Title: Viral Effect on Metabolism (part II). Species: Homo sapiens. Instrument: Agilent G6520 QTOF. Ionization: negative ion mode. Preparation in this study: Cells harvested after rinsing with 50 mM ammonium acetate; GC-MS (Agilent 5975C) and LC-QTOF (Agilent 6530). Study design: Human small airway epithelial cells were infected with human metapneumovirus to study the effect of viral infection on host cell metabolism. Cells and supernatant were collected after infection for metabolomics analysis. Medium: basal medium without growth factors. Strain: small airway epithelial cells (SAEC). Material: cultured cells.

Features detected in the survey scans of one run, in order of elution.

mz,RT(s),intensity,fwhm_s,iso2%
193.983,951,1.1e3,11,-
96.970,952,2.7e3,14,-
138.978,952,2.2e3,16,-
145.016,952,2.0e3,18,-
258.921,952,1.9e3,98,-
319.046,952,1.8e3,12,-
193.981,952,1.0e3,11,-
333.041,952,9.2e2,7,-
78.959,953,2.6e3,12,-
345.007,953,1.4e3,8,-
405.030,953,1.2e3,12,-
200.955,953,9.1e2,11,-
535.037,954,1.6e3,12,-
230.989,954,1.2e3,9,-
287.027,954,9.5e2,13,-
366.990,954,9.4e2,8,-
198.953,954,9.3e2,16,-
603.003,955,2.7e3,12,-
174.953,955,2.4e3,12,-
188.960,955,1.8e3,6,-
264.041,955,1.8e3,13,-
171.065,955,1.7e3,11,-
583.340,955,1.0e3,13,-
216.943,955,9.4e2,8,-
218.945,955,9.3e2,8,-
624.984,955,9.2e2,13,-
118.943,956,1.9e3,10,-
134.922,956,1.5e3,7,-
280.985,956,1.2e3,42,-
305.044,956,1.2e3,12,-
180.988,956,1.1e3,11,-
134.919,957,1.3e3,9,-
337.232,957,1.1e3,41,-
234.918,957,9.2e2,14,-
176.981,958,9.6e2,46,-
664.116,959,2.5e3,11,-
288.951,960,1.9e3,13,-
365.231,960,1.4e3,14,-
447.060,960,1.0e3,9,-
344.030,961,1.4e3,14,-
156.947,962,1.6e3,19,-
192.069,962,1.1e3,21,-
417.270,962,1.1e3,63,-
180.991,962,9.9e2,19,-
304.167,963,9.0e2,12,-
249.019,964,2.7e3,7,-
247.054,964,2.4e3,4,-
188.941,964,2.1e3,8,-
419.268,964,9.4e2,14,-
271.008,965,1.2e3,16,-
475.298,966,1.2e3,16,-
418.254,966,9.5e2,29,-
263.037,967,1.6e3,44,-
275.102,967,1.1e3,10,-
271.086,967,9.4e2,13,-
259.024,968,1.3e3,6,-
328.058,968,1.1e3,12,-
188.936,969,2.4e3,7,-
230.994,969,9.5e2,22,-
249.017,970,2.8e3,81,-
345.009,970,1.8e3,12,-
360.984,971,1.1e3,10,-
424.031,972,1.5e3,11,-
390.020,973,1.6e3,9,-
670.088,973,1.1e3,8,-
427.997,973,1.1e3,9,-
338.066,973,9.7e2,13,-
211.000,974,1.5e3,12,-
428.052,974,9.7e2,7,-
405.996,975,1.7e3,14,-
731.070,975,9.7e2,7,-
715.099,976,1.3e3,9,-
180.995,976,1.0e3,12,-
550.036,978,1.5e3,10,-
122.133,979,1.4e3,18,-
226.993,980,2.0e3,15,-
242.967,980,2.0e3,15,-
308.940,980,1.0e3,17,-
276.222,982,1.2e3,37,-
258.931,983,1.3e3,6,-
249.012,984,2.6e3,8,-
132.997,985,1.1e3,21,-
336.899,988,9.7e2,22,-
276.225,989,1.0e3,11,-
177.039,990,1.8e3,7,-
285.044,990,1.6e3,13,-
365.236,990,1.5e3,14,-
475.299,992,1.1e3,44,-
460.309,992,1.0e3,37,-
621.354,992,1.0e3,71,-
605.995,992,9.0e2,55,-
188.939,994,1.7e3,40,-
583.346,994,1.4e3,34,-
391.246,994,1.1e3,8,-
156.946,994,1.1e3,9,-
459.307,995,1.8e3,18,-
133.001,995,1.0e3,15,-
192.903,995,9.2e2,77,-
285.047,996,1.5e3,8,-
463.281,997,1.3e3,14,-
253.021,997,1.2e3,15,-
347.209,997,1.1e3,29,-
235.178,997,9.5e2,20,-
253.018,998,1.4e3,12,-
968.000,1000,2.7e3,15,-
281.248,1000,1.6e3,8,-
253.217,1000,1.5e3,99,-
294.999,1001,1.2e3,14,-
134.971,1001,9.4e2,49,-
291.030,1002,1.8e3,23,-
263.040,1002,1.0e3,6,-
134.927,1003,1.4e3,9,-
216.926,1003,1.3e3,16,-
196.928,1003,1.3e3,21,-
118.952,1004,2.2e3,14,-
176.936,1004,1.2e3,11,-
307.079,1004,9.8e2,11,-
198.953,1004,9.4e2,12,-
295.003,1004,9.1e2,15,-
220.891,1005,1.4e3,9,-
327.024,1005,1.1e3,15,-
198.915,1005,9.3e2,12,-
531.271,1006,1.6e3,16,-
419.274,1006,9.8e2,7,-
256.892,1006,9.6e2,12,-
272.870,1007,9.9e2,11,-
305.062,1008,1.9e3,13,-
181.011,1008,1.6e3,12,-
234.914,1008,1.5e3,24,-
237.091,1008,9.9e2,24,-
649.099,1009,2.0e3,13,24
305.067,1010,2.4e3,9,-
463.283,1010,1.2e3,7,-
317.059,1011,2.1e3,11,-
337.235,1011,1.3e3,46,-
347.214,1011,9.6e2,15,-
489.278,1012,1.4e3,30,-
365.240,1012,1.2e3,9,-
477.330,1012,1.0e3,40,-
391.256,1013,1.1e3,9,-
175.162,1015,1.1e3,41,-
94.981,1016,1.1e3,9,-
271.086,1017,9.6e2,6,-
263.037,1018,1.3e3,34,-
463.287,1019,1.7e3,29,-
599.378,1020,1.9e3,486,-
186.996,1021,1.6e3,26,-
112.986,1021,1.0e3,14,-
180.996,1023,1.0e3,16,-
255.025,1023,9.6e2,48,-
363.053,1024,2.4e3,13,-
281.248,1024,1.1e3,60,-
418.249,1024,9.2e2,23,-
400.006,1026,1.8e3,11,-
384.031,1027,2.8e3,12,-
417.270,1027,9.4e2,44,-
417.275,1028,9.1e2,12,-
364.237,1029,1.5e3,159,-
192.903,1029,1.1e3,48,-
414.253,1029,1.1e3,67,-
116.928,1029,1.0e3,17,-
202.054,1029,9.9e2,29,-
445.286,1031,1.0e3,28,-
462.281,1031,9.4e2,16,-
365.232,1032,1.5e3,24,-
209.069,1032,1.3e3,25,-
263.040,1033,1.0e3,5,-
192.069,1033,9.6e2,59,-
176.930,1033,9.4e2,17,-
489.282,1035,1.6e3,10,-
292.889,1035,9.6e2,31,-
261.071,1036,1.2e3,12,-
275.104,1036,1.1e3,27,-
391.250,1040,1.5e3,118,-
489.273,1040,1.5e3,12,-
132.998,1040,1.3e3,42,-
347.211,1040,1.2e3,99,-
303.081,1040,1.0e3,12,-
477.330,1042,1.1e3,53,-
450.312,1044,1.8e3,84,-
347.040,1044,1.7e3,12,-
196.998,1044,1.1e3,13,-
448.268,1045,1.4e3,37,-
180.993,1045,9.0e2,10,-
249.022,1047,2.6e3,85,-
325.019,1047,1.1e3,30,-
435.285,1048,2.9e3,385,-
304.078,1048,2.1e3,11,-
156.948,1048,1.7e3,72,-
583.347,1048,1.5e3,59,-
423.275,1049,1.3e3,41,-
202.054,1049,1.1e3,53,-
297.203,1049,1.1e3,51,-
459.310,1051,2.3e3,191,-
475.302,1051,1.2e3,43,-
304.170,1051,1.1e3,112,-
176.980,1051,1.1e3,53,-
292.892,1052,1.3e3,56,-
285.047,1053,2.1e3,11,-
188.939,1053,1.7e3,91,-
